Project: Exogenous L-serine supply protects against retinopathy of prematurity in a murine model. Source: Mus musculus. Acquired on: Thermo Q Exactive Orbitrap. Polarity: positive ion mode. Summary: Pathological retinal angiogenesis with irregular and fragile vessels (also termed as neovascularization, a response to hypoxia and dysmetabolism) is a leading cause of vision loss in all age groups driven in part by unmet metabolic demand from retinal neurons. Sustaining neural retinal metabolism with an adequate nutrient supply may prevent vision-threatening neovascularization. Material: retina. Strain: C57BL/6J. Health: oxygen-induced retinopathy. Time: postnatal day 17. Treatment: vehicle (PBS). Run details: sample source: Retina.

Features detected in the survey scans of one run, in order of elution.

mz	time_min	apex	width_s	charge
149.0818	2.62	4.5e4	14	-
792.5730	2.62	3.3e4	5	1
324.8447	2.62	2.2e4	8	-
902.3920	2.64	2.5e5	7	1
885.3650	2.64	2.4e5	10	1
876.5573	2.64	1.7e5	13	1
904.5887	2.64	1.6e5	14	1
625.5180	2.64	1.4e5	13	1
812.5416	2.64	1.3e5	12	1
918.3695	2.64	7.9e4	6	1
901.3422	2.64	7.7e4	7	1
902.5720	2.64	7.5e4	10	1
788.5419	2.64	7.4e4	7	1
859.5301	2.64	7.3e4	10	1
623.5020	2.64	7.3e4	11	1
869.3709	2.64	7.0e4	7	-
695.5019	2.64	6.6e4	13	1
361.2727	2.64	5.6e4	21	-
337.2727	2.64	5.5e4	5	-
651.5336	2.64	3.7e4	11	-
858.5256	2.64	3.2e4	9	-
886.3973	2.64	3.1e4	7	-
575.5022	2.64	3.1e4	11	-
597.4866	2.64	3.0e4	10	-
936.5717	2.64	2.9e4	9	1
369.3506	2.67	8.5e4	6	-
856.5096	2.67	5.9e4	10	1
464.1097	2.67	5.4e4	8	-
128.1068	2.67	4.6e4	173	-
564.5340	2.67	4.1e4	10	-
144.9505	2.67	3.1e4	19	-
536.5028	2.67	3.0e4	6	-
79.0422	2.67	2.6e4	158	-
105.0449	2.67	2.3e4	149	-
190.0567	2.67	2.2e4	142	-
140.0815	2.69	1.9e5	10	-
137.0819	2.69	1.5e5	10	-
113.0710	2.69	1.1e5	15	-
75.0558	2.69	9.8e4	15	-
136.0867	2.69	8.9e4	12	-
820.5830	2.69	8.4e4	24	-
152.0815	2.69	8.4e4	14	-
151.0974	2.69	7.2e4	8	-
167.0924	2.69	6.4e4	10	-
156.0764	2.69	6.1e4	12	-
141.0768	2.69	5.5e4	12	-
419.3144	2.69	4.9e4	16	-
170.0920	2.69	4.4e4	14	-
153.0767	2.69	4.4e4	12	-
99.0668	2.69	3.9e4	12	-
136.0213	2.69	3.6e4	171	-
164.0928	2.69	3.4e4	7	-
129.0657	2.69	3.0e4	9	-
858.5989	2.72	2.1e5	18	1
112.0870	2.72	1.6e5	12	-
637.3038	2.72	1.5e5	10	1
469.1135	2.72	8.6e4	9	-
125.0820	2.72	8.6e4	10	-
476.1061	2.72	8.2e4	12	-
852.5512	2.72	8.2e4	14	1
128.0817	2.72	8.0e4	10	-
764.5564	2.72	6.6e4	37	1
179.0923	2.72	6.2e4	10	-
554.1752	2.72	6.0e4	12	-
806.9750	2.72	5.6e4	10	-
155.0923	2.72	5.3e4	11	-
628.1935	2.72	5.2e4	9	-
496.4200	2.72	4.7e4	14	-
467.1078	2.72	4.5e4	8	-
165.1130	2.72	4.5e4	161	-
123.0665	2.72	4.2e4	12	-
165.0768	2.72	4.0e4	11	-
540.4459	2.72	3.8e4	10	-
116.0819	2.72	3.7e4	15	-
111.0918	2.72	3.3e4	15	-
810.5047	2.72	2.9e4	10	-
790.5361	2.76	2.4e5	37	1
352.3563	2.76	1.9e5	12	1
504.3191	2.76	1.5e5	12	1
467.1179	2.76	1.3e5	11	-
371.3146	2.76	1.3e5	20	-
488.3240	2.76	1.1e5	12	-
882.5998	2.76	1.0e5	12	1
391.2830	2.76	1.0e5	11	1
344.0749	2.76	1.0e5	14	-
371.1003	2.76	1.0e5	14	-
364.3409	2.76	9.4e4	15	-
206.1027	2.76	8.9e4	14	-
428.0497	2.76	8.9e4	12	-
475.0985	2.76	7.9e4	11	-
532.3504	2.76	6.4e4	9	-
828.5520	2.76	6.3e4	14	-
447.3459	2.76	5.3e4	10	-
702.2122	2.76	5.1e4	7	-
439.1317	2.76	5.1e4	19	-
814.5348	2.76	4.7e4	22	1
818.6035	2.76	4.6e4	14	-
934.6295	2.76	4.5e4	10	-
346.0705	2.76	4.5e4	11	-
762.5046	2.76	3.1e4	10	-
816.5503	2.76	3.0e4	8	-
460.2928	2.78	2.3e5	12	1
634.5393	2.78	2.3e5	20	1
680.4788	2.78	2.1e5	12	1
416.2664	2.78	2.1e5	12	-
728.5212	2.78	1.7e5	19	1
301.2146	2.78	1.6e5	9	-
336.3097	2.78	1.6e5	14	-
658.5393	2.78	1.6e5	14	1
584.3959	2.78	1.3e5	7	-
284.1882	2.78	1.3e5	7	-
468.3885	2.78	1.2e5	14	1
766.5734	2.78	1.2e5	25	1
444.2978	2.78	1.1e5	12	-
768.5883	2.78	1.0e5	32	1
512.4148	2.78	9.5e4	14	-
775.5448	2.78	8.8e4	15	-
812.5196	2.78	8.5e4	18	1
87.0557	2.78	8.5e4	10	-
154.0971	2.78	8.4e4	12	-
567.3698	2.78	7.4e4	7	-
790.5716	2.78	7.2e4	20	-
548.3453	2.78	7.0e4	12	-
368.3876	2.78	6.4e4	11	-
736.5263	2.78	6.1e4	16	-
420.3308	2.78	6.1e4	19	-
452.3935	2.78	5.7e4	15	-
840.5509	2.78	5.1e4	20	-
821.5862	2.78	4.8e4	17	-
718.5361	2.78	4.3e4	25	-
115.0866	2.78	4.3e4	13	-
747.6074	2.78	4.2e4	10	-
185.1320	2.78	3.8e4	10	-
385.3452	2.78	3.8e4	9	-
835.0297	2.78	2.9e4	11	-
193.1776	2.78	2.9e4	11	-
193.1582	2.82	2.0e5	21	1
319.2833	2.82	1.4e5	12	-
380.3360	2.82	1.4e5	14	-
792.5872	2.82	1.4e5	29	1
424.3620	2.82	1.2e5	16	-
363.3093	2.82	1.2e5	12	-
794.6044	2.82	8.8e4	29	1
311.2359	2.82	7.4e4	14	-
365.1198	2.82	7.3e4	11	-
328.3201	2.82	7.2e4	15	-
355.0689	2.82	7.0e4	12	-
788.5207	2.82	6.7e4	17	-
864.5511	2.82	6.5e4	17	1
660.5549	2.82	5.2e4	14	-
556.4410	2.82	4.8e4	12	-
702.5052	2.82	4.4e4	15	-
430.0473	2.82	4.2e4	11	-
480.1575	2.82	3.7e4	9	-
275.2573	2.82	3.3e4	9	-
684.5549	2.82	3.0e4	12	-
387.0101	2.84	2.6e5	14	-
267.2099	2.84	2.4e5	16	1
346.2729	2.84	1.3e5	12	-
336.3249	2.84	1.1e5	16	-
204.0870	2.84	1.1e5	19	-
427.0414	2.84	1.1e5	17	-
379.2831	2.84	1.1e5	16	-
313.2726	2.84	8.7e4	19	-
105.0701	2.84	7.7e4	22	-
394.3516	2.84	7.4e4	19	-
323.1236	2.84	7.1e4	10	-
333.2987	2.84	6.6e4	12	-
287.2360	2.84	6.5e4	12	-
429.0392	2.84	6.2e4	17	-
177.1633	2.84	6.1e4	15	-
215.1789	2.84	6.1e4	10	-
325.0885	2.84	5.3e4	7	-
471.3394	2.84	4.9e4	12	-
388.0184	2.84	4.7e4	14	-
131.0853	2.84	3.7e4	10	-
317.1950	2.84	3.5e4	8	-
159.1164	2.84	2.9e4	9	-
294.2055	2.87	2.4e5	12	-
403.2833	2.87	1.7e5	16	1
307.1893	2.87	1.6e5	10	-
175.1476	2.87	1.6e5	26	-
299.2572	2.87	1.5e5	12	-
389.0079	2.87	1.4e5	14	-
372.2885	2.87	1.3e5	15	1
329.2464	2.87	1.2e5	12	-
119.0855	2.87	1.2e5	21	-
269.2255	2.87	1.1e5	12	-
350.3253	2.87	1.1e5	12	-
352.3198	2.87	8.3e4	16	-
133.1009	2.87	8.2e4	17	-
297.0816	2.87	7.9e4	14	-
327.2308	2.87	7.9e4	10	-
396.3096	2.87	7.3e4	12	-
326.3043	2.87	7.0e4	14	-
348.2886	2.87	6.7e4	6	-
225.9473	2.87	6.4e4	8	-
259.2049	2.87	6.0e4	12	-
310.3094	2.87	5.7e4	14	-
235.1686	2.87	5.4e4	8	-
281.2465	2.87	5.3e4	12	-
377.3249	2.87	5.2e4	10	-
263.9802	2.87	5.0e4	12	-
806.9868	2.87	4.9e4	20	-
357.0361	2.87	4.9e4	8	-
279.1007	2.87	4.7e4	8	-
435.2941	2.87	4.5e4	12	-
156.1379	2.87	3.7e4	10	-
155.0698	2.87	3.6e4	17	-
341.3041	2.87	3.1e4	19	-
292.1026	2.90	1.9e5	10	-
327.0069	2.90	1.7e5	8	-
279.1583	2.90	1.7e5	12	-
304.9145	2.90	1.6e5	10	3
329.0040	2.90	1.5e5	10	-
421.3157	2.90	1.5e5	14	-
91.0546	2.90	1.4e5	17	-
223.0629	2.90	1.4e5	14	-
223.9491	2.90	1.2e5	12	-
392.2531	2.90	1.1e5	10	-
396.3307	2.90	9.8e4	12	-
355.0381	2.90	9.1e4	8	-
119.9936	2.90	8.3e4	7	-
135.0802	2.90	8.3e4	14	-
303.2308	2.90	8.2e4	12	-
282.2783	2.90	7.7e4	24	-
279.2310	2.90	6.8e4	10	-
140.0104	2.90	6.3e4	15	-
709.5453	2.90	5.6e4	33	-
147.0102	2.90	5.3e4	132	-
438.3777	2.90	5.1e4	14	-
174.1484	2.90	4.9e4	7	-
440.3573	2.90	4.8e4	10	-
228.2316	2.90	4.1e4	7	-
95.0607	2.90	3.5e4	7	-
98.9844	2.92	2.3e5	34	-
121.0283	2.92	2.2e5	8	-
352.3046	2.92	1.8e5	12	-
279.0612	2.92	1.2e5	7	-
271.2259	2.92	9.2e4	8	-
200.2002	2.92	8.7e4	7	-
404.2184	2.92	7.9e4	8	-
291.2520	2.92	7.7e4	8	-
344.9459	2.92	6.6e4	8	-
203.1060	2.92	6.5e4	8	-
219.1737	2.92	6.5e4	17	-
297.2415	2.92	5.8e4	8	-
232.1689	2.92	5.7e4	7	-
112.0757	2.92	5.5e4	7	-
195.1011	2.92	5.2e4	12	-
81.0704	2.92	5.1e4	15	-
123.1167	2.92	5.0e4	19	-
272.2574	2.92	4.8e4	7	-
322.0768	2.92	4.7e4	14	-
298.2732	2.92	4.7e4	8	-
161.1321	2.92	4.3e4	7	-
306.9105	2.92	3.7e4	7	-
300.2888	2.95	2.4e5	15	1
86.0968	2.95	1.5e5	118	-
109.1013	2.95	1.2e5	28	-
500.3779	2.95	1.1e5	12	-
335.2780	2.95	9.9e4	10	-
250.0985	2.95	9.1e4	7	-
259.9813	2.95	8.9e4	7	-
308.2785	2.95	8.2e4	10	-
217.1217	2.95	7.7e4	7	-
145.1009	2.95	7.5e4	14	-
432.2501	2.95	7.0e4	7	-
357.9549	2.95	6.9e4	7	-
135.1165	2.95	6.6e4	22	-
221.1529	2.95	6.1e4	7	-
863.6330	2.95	5.8e4	68	-
558.4201	2.95	5.8e4	13	-
149.1321	2.95	4.7e4	10	-
181.1217	2.98	2.4e5	10	-
118.0651	2.98	1.7e5	20	-
277.1788	2.98	1.6e5	12	-
163.1112	2.98	1.1e5	8	-
240.1950	2.98	1.1e5	7	-
171.1375	2.98	8.1e4	15	-
163.0749	2.98	7.8e4	7	-
121.1011	2.98	6.6e4	17	-
263.1996	2.98	6.4e4	8	-
317.1884	2.98	5.4e4	7	-
721.5561	2.98	4.8e4	21	-
236.0831	3.01	2.0e5	10	-
214.1793	3.01	2.0e5	10	-
613.3500	3.01	1.7e5	8	-
246.1512	3.01	1.7e5	10	-
239.0301	3.01	1.4e5	7	-
746.5677	3.01	1.1e5	41	-
211.1686	3.01	9.8e4	12	-
279.0921	3.01	9.1e4	7	-
123.0803	3.01	8.8e4	28	-
297.9220	3.01	7.7e4	7	-
610.3494	3.01	6.2e4	9	-
219.0562	3.01	6.0e4	7	-
237.0913	3.04	1.8e5	10	-
124.9899	3.04	1.6e5	8	-
153.0694	3.04	1.5e5	12	-
84.5290	3.04	1.5e5	18	-
95.0858	3.04	1.5e5	17	-
277.0995	3.04	1.4e5	8	-
235.0895	3.04	1.4e5	10	-
774.5412	3.04	1.3e5	42	-
168.0802	3.04	1.2e5	8	-
115.0537	3.04	1.2e5	7	-
311.1840	3.04	1.1e5	10	-
143.0851	3.04	1.1e5	10	-
78.3437	3.04	1.1e5	10	-
718.5722	3.04	9.1e4	18	-
238.2993	3.04	9.0e4	8	-
290.1408	3.04	9.0e4	10	-
279.5214	3.04	8.7e4	13	-
88.4416	3.04	8.4e4	21	-
133.9707	3.04	7.6e4	20	-
207.0027	3.04	7.1e4	7	-
115.5163	3.04	5.8e4	15	-
90.4919	3.04	5.6e4	15	-
115.5157	3.04	5.3e4	32	-
69.8535	3.04	5.1e4	7	-
141.0097	3.07	2.2e5	10	-
167.0067	3.07	2.0e5	10	-
191.0429	3.07	1.8e5	10	-
154.0772	3.07	1.7e5	10	-
98.9998	3.07	1.4e5	8	-
78.3428	3.07	1.3e5	14	-
442.3362	3.07	1.3e5	10	-
84.5277	3.07	1.3e5	15	-
88.4410	3.07	1.2e5	5	-
167.0429	3.07	1.1e5	10	-
69.8799	3.07	1.0e5	10	-
177.0460	3.07	1.0e5	8	-
116.0617	3.07	9.9e4	8	-
133.9720	3.07	9.8e4	8	-
155.0697	3.07	7.5e4	8	-
905.6559	3.07	7.3e4	15	-
157.2295	3.07	7.2e4	10	-
143.0068	3.07	7.1e4	8	-
78.3122	3.07	7.0e4	10	-
88.3996	3.07	6.9e4	13	-
100.6267	3.07	6.8e4	10	-
144.0929	3.07	6.6e4	12	-
187.1177	3.07	6.3e4	20	-
663.5732	3.07	5.4e4	24	-
87.2683	3.07	5.3e4	13	-
84.5272	3.07	5.2e4	10	-
86.1592	3.07	4.5e4	12	-
69.8543	3.07	3.9e4	10	-
384.2943	3.09	2.4e5	8	-
234.1332	3.09	1.6e5	10	-
149.0593	3.09	1.3e5	12	-
749.5294	3.09	1.3e5	62	-
454.3878	3.09	1.1e5	15	-
367.2678	3.09	9.8e4	8	-
766.5300	3.09	9.8e4	36	-
740.5203	3.09	9.7e4	27	-
462.0686	3.09	9.1e4	10	-
353.7697	3.09	8.9e4	19	-
88.4424	3.09	8.7e4	12	-
157.2309	3.09	7.5e4	12	-
683.1350	3.09	7.4e4	8	-
69.8808	3.09	7.4e4	13	-
628.9263	3.09	7.1e4	19	-
185.0762	3.09	6.8e4	64	-
207.1108	3.09	6.7e4	8	-
172.0877	3.09	5.6e4	7	-
121.7205	3.09	4.6e4	17	-
170.0959	3.09	4.5e4	15	-
69.8797	3.09	4.4e4	30	-
472.3410	3.12	2.2e5	17	1
274.2731	3.12	2.2e5	8	-
240.0258	3.12	1.9e5	7	-
120.1018	3.12	1.6e5	7	-
452.3722	3.12	1.3e5	17	-
729.5891	3.12	1.2e5	45	1
125.0401	3.12	1.1e5	10	-
78.3435	3.12	9.7e4	15	-
206.0725	3.12	9.5e4	7	-
100.6276	3.12	8.5e4	15	-
198.1846	3.12	8.4e4	13	-
133.9724	3.12	7.4e4	10	-
537.0993	3.12	7.1e4	10	-
115.5175	3.12	5.6e4	8	-
78.3124	3.12	5.4e4	36	-
82.5407	3.12	5.1e4	18	-
88.4434	3.12	4.1e4	17	-
207.1585	3.15	1.9e5	8	-
279.0766	3.15	1.7e5	18	-
555.1151	3.15	1.1e5	18	-
601.3335	3.15	6.0e4	8	-
474.3566	3.15	4.6e4	12	-
309.2262	3.18	2.5e5	8	-
388.2253	3.18	2.4e5	8	-
130.1588	3.18	2.0e5	41	-
163.1324	3.18	1.8e5	12	-
140.1430	3.18	1.7e5	20	-
386.3253	3.18	1.4e5	13	-
308.2057	3.18	1.3e5	8	-
255.1581	3.18	8.5e4	8	-
